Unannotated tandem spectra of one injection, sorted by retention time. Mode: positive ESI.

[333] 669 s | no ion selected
ions <- data.frame(mass_to_charge = c(738.7000, 700.7000, 701.7000, 700.1000, 701.1000, 510.6000, 661.3000, 836.5000, 703.3000, 629.3000, 662.9000, 855.6000, 704.2000, 891.1000, 510.1000, 660.4000, 583.4000, 783.4000, 645.0000, 721.9000),
  I = c(100, 99, 89, 88, 73, 44, 42, 38, 33, 33, 29, 26, 25, 23, 22, 19, 19, 19, 19, 19))

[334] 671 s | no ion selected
ions <- data.frame(mass_to_charge = c(700.9000, 702.0000, 738.7000, 703.9000, 675.1000, 705.0000, 628.2000, 768.9000, 704.5000, 847.2000, 597.3000, 486.8000, 917.6000, 625.2000, 840.6000, 640.5000, 717.5000, 548.4000, 502.1000, 902.2000),
  I = c(100, 34, 13, 10, 7, 7, 7, 6, 5, 5, 4, 4, 4, 4, 4, 4, 4, 4, 4, 4))

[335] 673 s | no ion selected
ions <- data.frame(mass_to_charge = c(700.4000, 701.0000, 701.5000, 702.0000, 703.9000, 703.4000, 638.6000, 739.4000, 637.8000, 703.0000, 738.8000, 653.3000, 695.5000, 682.3000, 744.2000, 755.0000, 590.2000, 513.2000, 467.1000, 759.4000),
  I = c(100, 79, 26, 20, 8, 6, 6, 6, 5, 5, 5, 5, 4, 4, 3, 3, 3, 3, 3, 3))

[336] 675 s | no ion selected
ions <- data.frame(mass_to_charge = c(700.8000, 701.5000, 702.0000, 738.5000, 739.6000, 789.1000, 682.0000, 759.4000, 703.3000, 844.2000, 704.8000, 735.5000, 881.7000, 746.4000, 666.9000, 519.8000, 508.9000, 924.3000, 621.9000, 785.9000),
  I = c(100, 25, 18, 5, 4, 4, 4, 3, 3, 3, 3, 3, 3, 3, 2, 2, 2, 2, 2, 2))

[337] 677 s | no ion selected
ions <- data.frame(mass_to_charge = c(700.2000, 701.6000, 738.8000, 745.1000, 740.7000, 638.5000, 702.9000, 724.0000, 898.0000, 704.8000, 843.1000, 858.5000, 719.9000, 519.9000, 796.9000, 817.8000, 484.7000, 550.8000, 627.6000, 894.8000),
  I = c(100, 35, 18, 10, 7, 7, 7, 7, 6, 5, 5, 5, 5, 5, 5, 5, 5, 5, 5, 5))

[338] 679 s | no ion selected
ions <- data.frame(mass_to_charge = c(700.5000, 699.9000, 701.9000, 738.8000, 744.2000, 564.6000, 642.7000, 554.7000, 739.6000, 849.2000, 761.8000, 592.6000, 946.5000, 931.1000, 469.4000, 669.4000, 854.1000, 777.2000, 838.7000, 454.1000),
  I = c(100, 35, 33, 22, 12, 9, 8, 8, 8, 7, 7, 7, 7, 7, 7, 7, 7, 7, 7, 7))

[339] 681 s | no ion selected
ions <- data.frame(mass_to_charge = c(700.4000, 700.9000, 701.7000, 703.5000, 484.7000, 703.0000, 536.1000, 704.8000, 683.8000, 525.0000, 680.5000, 895.9000, 542.1000, 772.9000, 742.0000, 870.5000, 526.7000, 572.8000, 695.9000, 593.4000),
  I = c(100, 35, 21, 13, 12, 12, 9, 8, 7, 7, 6, 6, 6, 6, 6, 6, 6, 6, 6, 6))

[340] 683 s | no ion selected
ions <- data.frame(mass_to_charge = c(700.9000, 701.9000, 876.5000, 703.8000, 603.8000, 703.3000, 734.3000, 699.7000, 945.7000, 862.2000, 682.0000, 760.1000, 654.5000, 744.3000, 595.6000, 628.0000, 645.4000, 671.9000, 753.1000, 506.9000),
  I = c(100, 28, 25, 22, 21, 20, 20, 19, 18, 18, 17, 16, 16, 14, 14, 13, 13, 13, 13, 13))

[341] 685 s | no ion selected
ions <- data.frame(mass_to_charge = c(700.3000, 700.8000, 701.8000, 636.6000, 514.0000, 824.0000, 738.9000, 658.0000, 656.5000, 564.2000, 933.5000, 748.8000, 502.6000, 825.7000, 579.4000, 856.5000, 794.9000, 533.4000, 554.2000, 887.3000),
  I = c(100, 78, 56, 34, 32, 32, 26, 22, 19, 19, 19, 19, 19, 19, 19, 19, 19, 19, 19, 19))

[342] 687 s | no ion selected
ions <- data.frame(mass_to_charge = c(700.4000, 700.8000, 573.8000, 738.5000, 701.2000, 744.9000, 612.3000, 701.6000, 739.5000, 717.7000, 582.3000, 703.5000, 523.9000, 532.1000, 704.7000, 510.2000, 702.2000, 698.2000, 882.9000, 775.2000),
  I = c(100, 91, 88, 83, 82, 80, 74, 73, 72, 69, 69, 68, 66, 61, 60, 60, 53, 51, 51, 51))

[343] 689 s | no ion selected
ions <- data.frame(mass_to_charge = c(703.5000, 701.1000, 523.9000, 700.2000, 573.8000, 704.7000, 802.5000, 614.9000, 743.8000, 701.6000, 538.2000, 755.4000, 907.6000, 724.6000, 832.3000, 924.7000, 770.8000, 678.5000, 893.9000, 570.8000),
  I = c(100, 79, 41, 37, 36, 31, 30, 28, 24, 23, 21, 20, 20, 20, 20, 20, 20, 20, 20, 20))

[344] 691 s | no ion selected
ions <- data.frame(mass_to_charge = c(700.4000, 703.5000, 701.1000, 510.5000, 717.6000, 705.5000, 789.8000, 862.7000, 666.7000, 629.7000, 739.2000, 744.0000, 610.0000, 535.7000, 735.6000, 490.8000, 474.1000, 704.9000, 904.9000, 605.1000),
  I = c(100, 88, 75, 69, 63, 62, 58, 52, 52, 46, 45, 44, 42, 39, 39, 39, 39, 39, 39, 39))

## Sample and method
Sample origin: Homo sapiens
Study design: Human mammary epithelial stem-like cells were transfected to overexpress G6PD in the cytosol or on the peroxisomal membrane. Lipidomic profiles were compared to test whether peroxisomal membrane G6PD supports ether lipid synthesis.
Strain: hMEC FL2
Material: mammary epithelial stem-like cells
Method: P264 scan
Study: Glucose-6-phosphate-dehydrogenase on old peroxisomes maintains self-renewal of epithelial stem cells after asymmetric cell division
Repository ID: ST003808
